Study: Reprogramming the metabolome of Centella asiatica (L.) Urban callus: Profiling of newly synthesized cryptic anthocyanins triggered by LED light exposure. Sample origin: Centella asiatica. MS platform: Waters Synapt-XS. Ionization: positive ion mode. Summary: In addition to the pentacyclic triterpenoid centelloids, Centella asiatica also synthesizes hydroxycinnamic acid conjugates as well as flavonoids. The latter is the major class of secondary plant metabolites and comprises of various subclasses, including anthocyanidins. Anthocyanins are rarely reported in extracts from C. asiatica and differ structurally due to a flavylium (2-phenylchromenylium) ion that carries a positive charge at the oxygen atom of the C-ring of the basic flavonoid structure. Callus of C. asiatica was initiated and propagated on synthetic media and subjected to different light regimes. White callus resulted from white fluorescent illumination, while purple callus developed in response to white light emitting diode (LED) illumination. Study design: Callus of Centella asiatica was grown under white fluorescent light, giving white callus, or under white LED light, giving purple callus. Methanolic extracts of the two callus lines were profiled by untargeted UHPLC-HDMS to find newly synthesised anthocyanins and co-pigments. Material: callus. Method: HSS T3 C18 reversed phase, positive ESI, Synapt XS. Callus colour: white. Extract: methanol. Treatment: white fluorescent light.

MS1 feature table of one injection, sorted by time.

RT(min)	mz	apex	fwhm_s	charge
11.36	224.146	3.7e2	24	-
11.36	601.329	3.0e2	4	-
11.36	199.194	2.4e2	11	-
11.37	475.376	3.2e2	4	-
11.37	343.144	6.4e2	2	-
11.37	325.132	5.0e2	3	-
11.37	342.134	3.1e2	2	-
11.37	359.269	2.6e2	3	-
11.38	354.317	3.2e2	1	-
11.38	345.286	2.7e2	3	-
11.40	453.372	2.5e2	1	-
11.41	645.264	3.6e2	2	1
11.41	340.222	3.2e2	1	-
11.42	266.193	4.2e2	2	-
11.42	219.192	3.4e2	3	-
11.42	457.301	3.1e2	1	-
11.42	359.275	2.3e2	1	-
11.42	280.122	2.8e2	5	-
11.44	597.298	2.5e2	2	-
11.44	187.140	2.9e2	9	-
11.44	199.194	2.4e2	11	-
11.46	497.151	3.1e2	2	-
11.46	290.108	4.4e2	3	-
11.46	385.216	2.7e2	2	-
11.46	479.135	3.7e2	2	-
11.46	479.152	3.3e2	2	1
11.46	583.319	2.8e2	2	-
11.47	442.193	2.6e2	2	-
11.47	174.140	2.5e2	2	-
11.48	354.316	3.6e2	1	1
11.48	359.266	2.8e2	7	-
11.49	194.132	3.5e2	8	-
11.49	248.189	2.4e2	2	-
11.50	174.143	2.8e2	9	-
11.50	615.246	2.7e2	3	-
11.51	280.119	2.9e2	4	-
11.52	200.002	2.9e2	8	-
11.54	667.417	2.4e2	3	-
11.54	229.158	2.5e2	4	-
11.57	229.161	2.4e2	3	-
11.59	187.142	3.6e2	32	-
11.60	354.318	3.2e2	2	-
11.62	171.163	4.4e2	20	-
11.62	174.142	2.6e2	8	-
11.66	200.004	2.4e2	9	-
11.68	280.118	3.2e2	8	-
11.75	246.172	4.1e2	1	-
11.76	194.133	2.7e2	9	-
11.81	194.132	2.4e2	5	-
11.82	354.312	4.6e2	31	-
11.85	359.268	3.1e2	19	-
11.86	542.318	2.8e2	3	-
11.87	171.163	4.1e2	5	-
11.88	166.112	2.4e2	8	-
11.89	506.262	4.5e2	2	1
11.89	174.142	2.8e2	13	-
11.89	280.120	3.5e2	6	-
11.90	511.219	3.8e2	3	-
11.91	165.126	3.4e2	16	-
11.92	444.298	3.1e2	3	-
11.94	194.136	2.8e2	2	-
11.96	359.274	2.4e2	6	-
11.96	471.321	2.6e2	2	-
11.99	242.303	6.1e2	3	1
11.99	229.159	2.8e2	8	-
12.00	194.132	2.6e2	7	-
12.00	354.311	4.6e2	11	-
12.01	199.195	2.5e2	1	-
12.02	158.110	2.4e2	4	-
12.04	248.190	2.4e2	11	-
12.05	224.146	4.2e2	10	-
12.06	359.265	3.1e2	9	-
12.07	354.317	3.8e2	2	-
12.07	280.119	3.0e2	4	-
12.08	818.455	2.7e2	2	-
12.08	166.110	2.5e2	11	-
12.09	290.293	7.8e2	3	-
12.09	171.163	4.2e2	32	-
12.09	823.422	2.6e2	3	-
12.10	599.318	3.0e2	1	1
12.10	194.130	2.4e2	3	-
12.10	311.243	2.4e2	3	-
12.11	187.139	3.4e2	4	-
12.11	334.320	2.5e2	1	-
12.13	354.315	3.6e2	2	-
12.15	165.128	3.0e2	22	-
12.15	229.158	3.0e2	14	-
12.15	219.196	3.2e2	1	-
12.15	676.372	2.8e2	2	-
12.15	318.304	6.4e2	3	-
12.16	174.142	3.3e2	16	-
12.17	219.193	4.5e2	1	-
12.20	359.269	3.2e2	10	-
12.20	224.143	3.0e2	2	-
12.21	229.160	2.7e2	3	-
12.23	187.137	2.5e2	2	-
12.25	166.111	2.3e2	8	-
12.27	359.265	4.0e2	4	-
12.28	354.308	4.3e2	3	-
12.28	280.118	3.4e2	10	-
12.28	224.145	4.0e2	8	-
12.30	229.156	2.4e2	2	-
12.31	248.193	2.4e2	2	-
12.31	248.189	3.2e2	4	-
12.31	250.199	4.3e2	4	-
12.34	224.148	3.9e2	4	-
12.34	359.268	3.3e2	6	-
12.34	280.125	2.6e2	1	-
12.36	214.268	2.6e2	3	-
12.36	198.198	3.1e2	2	-
12.37	194.133	3.0e2	16	-
12.38	229.162	3.0e2	5	-
12.38	198.202	3.0e2	4	-
12.39	187.141	3.7e2	4	-
12.39	359.268	3.8e2	7	-
12.40	224.144	4.4e2	3	-
12.40	229.159	2.7e2	8	-
12.41	354.314	4.6e2	5	-
12.41	166.110	2.6e2	10	-
12.41	280.120	2.5e2	3	-
12.41	359.268	3.8e2	7	-
12.44	200.199	2.7e2	2	-
12.45	174.140	2.4e2	4	-
12.45	342.129	2.3e2	2	-
12.46	255.179	2.7e2	3	-
12.47	240.251	7.1e2	2	-
12.47	171.164	3.3e2	2	-
12.47	365.306	2.5e2	2	-
12.48	359.262	2.5e2	2	-
12.49	337.259	2.4e2	22	-
12.50	224.146	3.6e2	4	-
12.50	229.161	2.7e2	5	-
12.51	354.311	4.6e2	9	-
12.51	248.186	2.7e2	3	-
12.51	165.126	3.2e2	8	-
12.53	248.190	2.8e2	2	-
12.53	297.264	2.4e2	7	-
12.54	224.146	4.2e2	2	-
12.54	359.264	3.2e2	2	-
12.55	158.108	2.7e2	7	-
12.56	242.302	8.1e2	8	-
12.57	165.128	3.2e2	6	-
12.58	187.141	3.1e2	14	-
12.58	224.149	4.4e2	3	-
12.59	199.193	2.4e2	3	-
12.62	248.187	3.7e2	8	-
12.63	354.314	4.6e2	9	-
12.63	359.268	3.6e2	5	-
12.64	230.160	2.5e2	3	-
12.64	297.268	2.4e2	10	-
12.67	199.196	2.3e2	3	-
12.68	194.132	2.9e2	7	-
12.69	229.160	2.8e2	6	-
12.70	224.146	3.9e2	10	-
12.70	229.157	3.3e2	2	-
12.72	354.313	3.6e2	1	-
12.74	158.167	4.1e2	10	-
12.74	166.109	3.0e2	3	-
12.75	248.188	3.5e2	3	-
12.76	229.161	2.6e2	1	-
12.76	194.135	2.8e2	2	-
12.78	224.148	3.9e2	2	-
12.79	354.311	4.1e2	5	1
12.79	166.112	2.6e2	17	-
12.80	200.006	2.4e2	2	-
12.80	171.163	5.3e2	154	-
12.80	229.160	2.9e2	2	-
12.81	280.115	2.4e2	2	-
12.81	248.188	3.0e2	2	-
12.81	229.154	2.7e2	2	-
12.82	496.422	3.1e2	3	1
12.82	744.448	2.5e2	2	-
12.82	496.406	3.0e2	2	-
12.82	703.457	2.8e2	3	1
12.82	514.427	2.5e2	3	-
12.83	437.374	7.7e2	3	1
12.83	297.264	2.6e2	9	-
12.84	224.146	3.7e2	2	-
12.85	158.168	2.7e2	5	-
12.86	354.314	4.6e2	9	1
12.86	224.148	3.3e2	5	-
12.86	229.159	2.7e2	3	-
12.87	187.142	3.4e2	19	-
12.87	298.297	7.0e2	3	1
12.87	280.286	4.2e2	3	-
12.87	280.119	3.1e2	6	-
12.88	583.301	6.3e2	3	1
12.89	199.195	2.6e2	10	-
12.90	158.165	3.1e2	6	-
12.91	319.249	2.4e2	3	-
12.91	165.127	4.4e2	25	-
12.92	354.314	4.6e2	9	-
12.92	318.326	4.8e2	3	-
12.92	381.254	2.6e2	2	-
12.95	337.265	2.4e2	3	-
12.96	224.146	4.0e2	3	-
12.96	199.195	2.9e2	22	-
12.97	477.400	2.5e2	3	-
13.00	224.150	2.9e2	1	-
13.00	242.303	2.6e2	6	-
13.00	351.241	2.4e2	2	-
13.01	319.245	3.0e2	4	-
13.02	280.120	3.0e2	2	-
13.02	166.111	2.9e2	15	-
13.03	280.118	3.0e2	12	-
13.04	229.157	3.2e2	2	-
13.05	199.199	2.4e2	2	-
13.05	224.145	3.7e2	5	-
13.06	297.263	2.4e2	9	-
13.07	200.003	2.4e2	4	-
13.08	359.271	3.0e2	2	-
13.08	359.264	3.6e2	5	-
13.12	229.159	3.0e2	5	-
13.13	354.312	5.0e2	14	1
13.14	194.133	2.5e2	2	-
13.14	224.148	3.4e2	4	-
13.18	242.303	3.8e2	5	-
13.20	583.298	2.6e2	3	-
13.21	224.146	3.6e2	4	-
13.22	248.188	5.0e2	19	-
13.22	449.298	2.5e2	3	1
13.22	297.269	2.7e2	2	-
13.23	297.264	2.9e2	3	-
13.23	319.248	2.4e2	6	-
13.23	354.310	4.8e2	2	-
13.24	471.280	2.6e2	5	-
13.25	256.317	3.9e2	2	-
13.25	224.144	3.7e2	4	-
13.25	297.259	2.4e2	1	-
13.25	187.141	3.8e2	34	-
13.25	158.166	3.0e2	9	-
13.26	337.260	2.4e2	10	-
13.28	248.191	4.7e2	7	-
13.29	471.283	3.4e2	4	1
13.29	337.299	6.0e2	8	1
13.30	359.267	4.2e2	6	-
13.31	297.263	2.3e2	5	-
13.33	449.302	3.8e2	19	-
13.34	229.159	3.2e2	16	-
13.34	248.186	3.2e2	2	-
13.35	166.111	3.3e2	20	-
13.36	224.147	4.1e2	8	-
13.37	394.313	2.6e2	3	-
13.37	248.194	3.2e2	2	-
13.37	471.285	3.8e2	4	-
13.39	248.184	3.2e2	1	-
13.40	337.298	5.1e2	10	-
13.41	242.302	2.5e2	7	-
13.42	248.189	4.7e2	7	-
13.42	199.196	2.6e2	8	-
13.42	280.118	3.5e2	10	-
13.42	174.142	3.1e2	29	-
13.43	224.144	3.8e2	2	-
13.44	342.130	2.6e2	9	-
13.44	207.141	2.6e2	5	-
13.45	229.161	3.7e2	4	-
13.45	225.152	2.7e2	5	-
13.46	471.285	3.1e2	8	-
13.46	337.260	3.0e2	7	-
13.48	423.234	4.6e2	3	-
13.48	170.110	2.7e2	8	-
13.49	199.195	2.4e2	7	-
13.50	359.268	4.8e2	11	-
13.50	337.296	3.6e2	3	-
13.50	297.265	2.4e2	8	-
13.51	229.158	3.2e2	3	-
13.52	194.133	3.4e2	11	-
13.53	337.255	2.4e2	6	-
13.53	166.111	3.2e2	1	-
13.55	224.149	3.1e2	3	-
13.55	166.114	2.5e2	2	-
13.56	229.159	3.4e2	5	-
13.57	230.158	2.9e2	19	-
13.57	457.433	6.1e2	1	-
13.57	694.457	2.8e2	3	-
13.57	297.263	2.6e2	3	-
13.58	280.121	3.1e2	8	-
13.58	694.442	2.5e2	3	-
13.58	353.292	7.6e2	2	-
13.58	280.116	2.7e2	3	-
13.58	359.266	4.8e2	6	-
13.60	337.291	2.4e2	3	-
13.62	158.109	2.7e2	4	-
13.63	224.144	3.4e2	5	-
13.63	170.109	2.5e2	6	-
13.64	194.132	2.9e2	13	-
13.64	280.116	2.8e2	5	-
13.64	224.146	3.8e2	14	-
13.64	187.142	3.4e2	7	-
13.65	335.242	2.9e2	4	-
13.65	248.190	4.1e2	7	-
13.67	242.302	2.6e2	6	-
13.67	207.139	2.5e2	8	-
13.67	319.244	2.4e2	3	-
13.68	225.156	2.4e2	1	-
13.69	280.122	2.7e2	2	-
13.69	297.265	2.5e2	7	-
13.69	242.305	2.4e2	1	-
13.70	224.147	2.8e2	2	-
13.70	166.112	3.3e2	11	-
13.71	354.311	4.3e2	1	1
13.72	174.141	4.2e2	10	-
13.72	319.251	2.5e2	2	-
13.72	248.187	4.5e2	3	-
13.73	288.275	4.4e2	3	-
13.73	280.120	3.2e2	3	-
13.73	301.093	2.4e2	4	-
13.74	224.149	3.7e2	6	-
13.75	518.367	6.9e2	2	1
13.75	699.415	5.9e2	2	-
13.75	342.129	2.6e2	3	-
13.76	353.294	3.2e2	3	-
13.76	229.157	3.1e2	1	-
13.79	342.123	2.5e2	3	-
13.79	249.201	2.5e2	2	-
13.81	224.144	3.2e2	2	-
13.81	170.109	2.9e2	10	-
13.82	225.151	3.6e2	4	-
13.83	229.160	4.2e2	20	-
13.84	342.128	2.6e2	1	-
13.87	242.298	2.6e2	2	-
13.87	407.288	2.9e2	7	-
13.88	359.268	5.9e2	17	-
13.88	230.159	3.2e2	13	-
13.88	166.108	2.9e2	2	-
13.88	199.195	2.5e2	7	-
13.89	174.141	3.5e2	6	-
13.89	319.249	2.5e2	3	-
13.89	337.260	2.4e2	5	-
13.89	284.352	2.3e2	3	-
13.90	612.431	3.0e2	2	-
13.90	568.389	2.4e2	1	-
13.90	447.271	2.4e2	3	-
13.90	229.156	2.9e2	2	-
13.91	612.418	2.3e2	1	-
13.91	518.364	5.9e2	2	1
13.93	199.197	2.4e2	2	-
13.93	217.122	2.4e2	8	-
13.94	700.473	2.4e2	1	1
13.94	242.305	2.4e2	4	-
13.95	170.109	2.5e2	5	-
13.95	342.130	2.8e2	7	-
13.96	332.305	5.0e2	3	1
13.96	224.146	3.5e2	8	-
13.96	355.307	2.5e2	2	-
13.98	301.098	2.4e2	3	-
13.98	206.160	2.6e2	1	-
13.99	174.144	2.6e2	2	-
14.01	319.249	2.4e2	4	-
14.01	407.290	2.8e2	3	-
14.02	242.301	2.5e2	3	-
14.02	229.160	3.8e2	5	-
14.02	225.154	2.8e2	2	-
14.02	230.158	2.7e2	7	-
14.03	199.197	2.7e2	5	-
14.03	399.314	4.7e2	1	-
14.03	407.284	3.0e2	8	-
14.05	696.471	8.5e2	2	-
14.05	703.445	3.9e2	1	1
14.05	263.255	3.2e2	3	-
14.05	499.366	2.8e2	2	-
14.05	449.302	2.6e2	5	1
14.06	337.298	5.3e2	3	1
14.06	263.258	3.8e2	3	-
14.06	280.122	2.4e2	3	-
14.06	697.488	2.4e2	3	-
14.06	661.434	3.2e2	2	-
14.06	407.290	3.0e2	7	-
14.08	206.158	2.7e2	4	-
14.08	225.152	2.4e2	4	-
14.08	199.193	2.3e2	4	-
14.08	486.379	8.7e2	3	1
14.08	194.131	2.7e2	3	-
14.08	283.285	2.4e2	2	-
14.09	508.424	4.6e2	1	1
14.11	166.111	3.9e2	42	-
14.11	242.303	2.3e2	1	-
14.11	358.393	3.5e2	2	-
14.11	342.128	2.8e2	9	-
14.13	174.140	2.8e2	3	-
14.13	187.141	4.2e2	40	-
14.13	170.109	2.4e2	16	-
14.14	449.304	2.6e2	6	-
14.14	194.134	2.6e2	13	-
14.14	283.284	2.4e2	2	-
14.14	206.155	2.4e2	2	-
14.15	207.139	2.5e2	7	-
14.16	281.273	2.4e2	2	-
14.17	280.117	3.5e2	5	-
14.18	359.268	5.6e2	18	-
14.18	158.108	2.4e2	19	-
14.18	225.154	2.8e2	3	-
14.18	224.145	2.8e2	2	-
14.19	199.196	2.4e2	5	-
14.20	174.142	3.4e2	6	-
14.21	230.158	3.1e2	9	-
14.21	267.287	2.7e2	7	-
14.22	355.314	5.0e2	3	1
14.22	337.298	3.1e2	3	-
14.23	697.473	2.6e2	2	-
